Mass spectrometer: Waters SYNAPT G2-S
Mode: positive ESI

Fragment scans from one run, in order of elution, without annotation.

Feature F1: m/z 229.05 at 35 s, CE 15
m/z	intensidade
137.01	3125
170.08	5210
211.09	10000
220.44	5210

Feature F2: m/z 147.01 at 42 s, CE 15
m/z	intensidade
78.33	6685
110.14	10000

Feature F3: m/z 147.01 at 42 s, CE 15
m/z	intensidade
61.86	10000
79.93	9341

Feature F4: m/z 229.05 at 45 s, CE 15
m/z	intensidade
64.70	4897
67.04	3062
71.56	3877
72.65	3877
75.35	6733
88.36	5508
93.03	6089
94.41	4695
96.18	4082
102.84	3877
106.11	10000
121.11	3469
131.39	9390
140.43	4082
140.75	5103
145.30	7959
148.38	4490
155.16	5874
158.97	6733
168.57	6328
180.27	4695
194.61	5308

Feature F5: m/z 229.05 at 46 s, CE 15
m/z	intensidade
56.14	8569
186.06	4285
216.55	7427
227.33	10000

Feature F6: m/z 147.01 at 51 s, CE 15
m/z	intensidade
60.95	3191
61.89	3179
63.95	3191
64.62	9150
75.69	10000
78.48	4841
92.88	5957
95.29	2979
103.20	4043
105.72	7661
106.09	6597
115.81	3618
127.06	6807

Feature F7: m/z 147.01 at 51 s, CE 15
m/z	intensidade
65.11	1875
85.90	5249
100.90	2000
127.86	9873
138.19	10000
140.87	2000

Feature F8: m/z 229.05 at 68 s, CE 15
m/z	intensidade
51.64	1515
60.77	2993
85.85	1718
89.96	1515
94.40	1598
98.11	2727
111.08	1984
117.94	10000
143.16	1616
146.14	1818
160.23	2627
170.08	1718
179.03	3013
184.48	2323
191.14	1616
214.52	1718
224.36	2827
225.65	4949

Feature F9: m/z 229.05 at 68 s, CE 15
m/z	intensidade
91.06	7920
129.68	7085
151.58	8335
192.67	10000

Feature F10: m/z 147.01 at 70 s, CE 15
m/z	intensidade
57.97	2461
65.74	7075
66.97	3999
74.02	10000
89.50	5078
90.15	2922
91.00	2461
118.36	4307
124.58	2307
125.08	6924
138.45	5845
138.85	3384
143.42	5229
144.04	3230
146.94	3691

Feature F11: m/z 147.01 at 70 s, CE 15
m/z	intensidade
72.97	5386
90.87	10000
99.88	8848

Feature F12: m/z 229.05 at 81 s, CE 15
m/z	intensidade
53.36	4500
68.63	7251
71.92	6489
72.35	8003
72.47	4500
84.33	4395
103.51	7500
121.20	4500
135.08	5249
142.36	10000
148.15	4500
150.77	3750
173.15	8252
174.06	7251
176.60	3750
193.24	4001
193.78	3501
203.22	4250
